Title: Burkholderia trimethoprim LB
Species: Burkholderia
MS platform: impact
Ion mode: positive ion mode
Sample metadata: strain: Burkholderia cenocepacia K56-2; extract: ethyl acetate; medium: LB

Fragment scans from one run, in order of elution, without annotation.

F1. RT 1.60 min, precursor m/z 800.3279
541.2172 54
540.7141 169
540.2126 230
410.6559 62
410.1543 82
281.0987 65
280.0974 999

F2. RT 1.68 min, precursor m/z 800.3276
541.2145 67
540.7141 133
540.2125 211
410.6569 39
410.1561 85
281.0996 77
280.0971 999

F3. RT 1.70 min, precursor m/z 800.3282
541.2150 76
540.7149 169
540.2126 257
410.6568 43
410.1550 85
281.0992 67
280.0969 999

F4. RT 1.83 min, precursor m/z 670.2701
540.2115 56
410.6566 109
410.1550 229
281.1000 79
280.0976 999
261.1225 42

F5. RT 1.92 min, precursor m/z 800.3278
541.2153 52
540.7133 160
540.2119 212
410.6563 41
410.1550 94
281.0996 71
280.0968 999

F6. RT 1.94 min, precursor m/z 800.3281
541.2171 59
540.7141 158
540.2127 217
410.6566 43
410.1549 96
281.1003 62
280.0970 999

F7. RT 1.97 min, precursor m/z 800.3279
541.2151 53
540.7130 140
540.2117 216
410.6563 48
410.1544 83
281.0990 68
280.0966 999

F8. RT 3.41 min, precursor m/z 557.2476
347.1552 44
313.1263 101
291.1431 43
268.1133 180
267.1100 999

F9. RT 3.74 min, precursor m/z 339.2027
339.2018 495
293.1333 47
200.1459 111
199.1444 999
197.0695 75
188.0654 288
169.0566 84
160.0505 63
157.0966 87
131.0816 59

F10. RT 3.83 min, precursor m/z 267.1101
267.1100 999
177.0064 136
149.0120 32
131.0016 105

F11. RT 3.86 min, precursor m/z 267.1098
267.1102 999
177.0074 134
149.0116 32
131.0011 137

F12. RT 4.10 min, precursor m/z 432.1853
319.0977 54
301.0889 66
283.0755 58
265.1053 57
264.1021 999
245.1271 108
188.0638 47

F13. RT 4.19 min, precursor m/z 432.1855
386.1616 51
319.0966 55
301.0862 85
283.0751 77
265.1052 56
264.1017 999
245.1285 127
188.0647 59

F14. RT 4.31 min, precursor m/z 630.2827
386.6644 113
386.1625 271
265.1047 60
264.1025 999

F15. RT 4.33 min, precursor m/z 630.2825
387.1656 47
386.6634 130
386.1618 271
265.1046 67
264.1027 999

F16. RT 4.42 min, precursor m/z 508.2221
386.1610 61
291.1458 58
268.1137 61
267.1104 999
265.1064 36
264.1019 368
245.1274 40

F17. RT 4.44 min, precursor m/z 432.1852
386.1615 41
319.0958 35
301.0857 72
283.0750 83
265.1061 58
264.1018 999
245.1283 114
188.0656 43

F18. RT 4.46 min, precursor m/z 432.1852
386.1635 37
319.0969 42
301.0857 59
283.0749 71
265.1070 54
264.1018 999
245.1291 123
188.0651 45

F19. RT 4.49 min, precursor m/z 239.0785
239.0791 999
130.0645 47

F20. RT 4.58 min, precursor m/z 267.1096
267.1101 999
248.0983 21
183.0516 18
182.0492 171
165.0227 19
134.0461 50
131.0015 13

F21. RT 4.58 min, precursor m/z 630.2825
387.1658 38
386.6640 142
386.1626 313
265.1057 62
264.1023 999
245.1285 35

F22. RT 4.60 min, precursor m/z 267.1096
267.1101 999
248.0956 13
184.0460 11
182.0493 125
177.0057 9
165.0240 11
134.0457 37
130.0644 11

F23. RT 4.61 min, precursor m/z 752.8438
508.7237 82
508.2217 135
386.6642 62
386.1624 130
265.1044 61
264.1020 999

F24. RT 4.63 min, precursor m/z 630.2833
387.1635 38
386.6641 115
386.1624 263
265.1052 71
264.1020 999

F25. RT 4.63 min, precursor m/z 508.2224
386.1606 35
268.1151 45
267.1100 999
264.1021 308
245.1279 30

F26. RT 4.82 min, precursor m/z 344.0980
344.0981 999
335.0934 227
196.0938 224
191.0452 130
139.0848 664
106.9983 200

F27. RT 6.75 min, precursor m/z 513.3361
269.1662 120
268.1633 999
238.1654 184
196.1136 32
195.1107 378
183.0867 142
151.0970 261
122.0576 152
110.0575 42
108.0420 58
95.0343 109

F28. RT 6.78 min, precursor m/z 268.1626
268.1635 421
239.1674 72
238.1654 512
206.1535 31
196.1130 79
195.1103 926
184.0894 32
183.0863 548
177.0064 37
169.1085 35
166.0840 59
152.1009 98
151.0967 999
131.0022 42
122.0576 350
110.0571 83
109.0490 40
108.0419 118
95.0340 236

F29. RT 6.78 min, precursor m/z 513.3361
269.1665 118
268.1631 999
238.1655 153
195.1104 320
183.0865 129
151.0969 246
122.0576 118
110.0574 32
108.0419 42
95.0343 86

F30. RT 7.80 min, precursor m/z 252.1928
252.1935 999
143.0591 53

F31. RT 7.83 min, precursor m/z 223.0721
221.1639 45
158.0228 114
150.0261 65
149.0226 999
140.0120 35
131.0016 158
121.0281 90
112.0281 36
98.9749 33

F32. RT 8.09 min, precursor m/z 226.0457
189.0278 46
144.0442 999
116.0490 102
86.0057 200

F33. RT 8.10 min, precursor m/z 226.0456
180.0234 34
144.0443 999
116.0496 94
86.0054 189

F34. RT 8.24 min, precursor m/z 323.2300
323.2307 999
309.0878 68
291.0767 100
281.0923 41
264.0849 130
263.0817 728
235.0879 76
234.0786 31
217.0762 22
207.0901 87
206.0842 192
205.0770 43
180.0802 30

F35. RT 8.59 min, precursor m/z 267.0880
265.1885 616
221.0331 74
207.0595 263
203.0225 130
177.0063 111
149.0123 120
139.0333 236
131.0015 487
120.0518 90
119.0489 999
112.9908 134
105.0705 80
98.9748 217
91.0541 208
82.9803 69

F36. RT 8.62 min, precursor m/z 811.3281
426.1605 84
425.1560 370
411.1710 54
410.1663 257
409.1624 999

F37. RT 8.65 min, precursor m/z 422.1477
290.1290 103
283.1190 68
203.0238 33
137.0591 46
131.0015 34
129.0547 32
121.0639 32
120.0528 128
119.0492 999
105.0707 39
91.0544 52

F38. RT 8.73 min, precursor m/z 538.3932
297.1979 127
296.1935 999
294.1779 126
267.1960 32
266.1937 237
265.1882 910
224.1448 37
223.1411 330
221.1259 51
211.1176 125
179.1273 220
150.0887 36
122.0568 73
110.0572 48
108.0415 79
106.0253 44
95.0340 75

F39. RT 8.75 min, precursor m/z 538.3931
297.1968 154
296.1936 999
294.1784 65
266.1941 227
265.1884 854
224.1457 37
223.1413 394
211.1181 131
179.1279 239
150.0890 35
122.0578 58
110.0574 38
108.0415 77
95.0340 110

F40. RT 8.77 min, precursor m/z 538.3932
297.1975 137
296.1941 999
294.1785 36
266.1942 235
265.1884 834
224.1442 38
223.1416 328
211.1180 100
179.1279 219
150.0892 36
122.0574 62
108.0416 80
95.0341 110

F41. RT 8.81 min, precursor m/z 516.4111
244.2110 174
243.2065 999
227.2074 47
226.2034 276
225.1964 210
207.1855 50
183.1495 71
127.1112 41
117.1020 45
100.0967 38
100.0758 42
99.0916 568
83.0726 76

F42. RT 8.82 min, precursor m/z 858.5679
587.3685 49
586.3657 297
585.3630 999
584.3527 49
583.3484 143
556.3683 75
555.3651 256
513.3141 90
512.3116 411
510.2955 42
470.2899 31
468.2970 62
439.2565 41
411.2263 44
399.2274 56
398.2162 33
397.2122 128
384.2051 69
349.1843 31
348.1810 173
331.1721 58
330.1697 362
313.1622 50
313.1177 49
312.1588 364
301.1792 36
300.1106 38
283.1682 33

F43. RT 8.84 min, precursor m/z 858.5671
587.3671 58
586.3667 317
585.3636 999
584.3514 69
583.3468 188
556.3674 63
555.3663 244
553.3491 49
513.3146 109
512.3115 402
510.2949 73
469.3004 31
468.2976 53
411.2281 59
399.2266 58
398.2149 33
397.2120 139
384.2041 74
348.1810 165
331.1733 53
330.1695 328
328.1538 33
313.1628 39
313.1177 45
312.1597 359
310.1435 41
300.1107 42
283.1683 38

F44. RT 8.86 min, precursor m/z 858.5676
587.3704 47
586.3663 283
585.3638 999
584.3489 50
583.3483 130
556.3690 63
555.3661 247
513.3149 113
512.3117 414
510.2970 56
468.2985 57
411.2269 52
399.2265 58
398.2155 32
397.2122 131
395.1974 33
384.2046 80
348.1816 158
331.1732 45
330.1699 356
313.1617 57
313.1191 44
312.1596 396
301.1799 41
300.1108 33
283.1687 40

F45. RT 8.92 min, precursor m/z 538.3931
297.1968 101
296.1936 824
266.1940 238
265.1880 999
223.1413 293
211.1174 112
179.1277 211
150.0882 38
122.0575 59
110.0572 41
108.0417 88
95.0337 127

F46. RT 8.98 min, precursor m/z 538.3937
297.1980 120
296.1938 701
294.1788 109
266.1935 284
265.1882 999
223.1411 332
211.1177 117
179.1268 232
122.0578 55
108.0415 66
95.0341 78

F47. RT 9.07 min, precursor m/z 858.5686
587.3691 57
586.3677 311
585.3646 999
556.3703 82
555.3672 252
513.3157 121
512.3124 449
468.2987 64
439.2592 30
411.2288 59
399.2293 65
397.2127 135
384.2053 77
348.1807 132
331.1731 49
330.1707 315
313.1620 46
313.1178 37
312.1600 349
300.1121 43
283.1700 39

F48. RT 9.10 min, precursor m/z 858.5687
587.3695 53
586.3679 326
585.3644 999
556.3704 74
555.3674 256
513.3171 92
512.3127 420
468.2995 56
411.2287 46
399.2282 63
398.2183 38
397.2133 140
384.2059 77
348.1816 152
331.1746 42
330.1712 326
313.1631 44
313.1190 44
312.1599 344
300.1115 45
283.1689 31

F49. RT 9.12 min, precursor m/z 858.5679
587.3696 43
586.3674 317
585.3648 999
556.3711 82
555.3671 277
513.3165 115
512.3132 435
468.2982 48
411.2292 50
399.2291 51
398.2177 36
397.2130 127
384.2053 86
348.1822 156
331.1732 49
330.1707 324
313.1634 50
313.1195 34
312.1601 350
301.1811 35
283.1697 45

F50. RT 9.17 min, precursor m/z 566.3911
297.1977 85
296.1948 999
266.1970 109
244.2149 102
223.1421 237
211.1184 140
179.1282 252
157.1464 36
108.0420 31
95.0341 52

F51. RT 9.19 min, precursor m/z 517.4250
246.0813 168
245.2285 141
244.2211 999
227.2122 115
199.2256 77
198.2218 573
189.1356 41
157.1462 239
114.0913 34
100.0757 35
88.0752 33
86.0598 89
73.0515 39
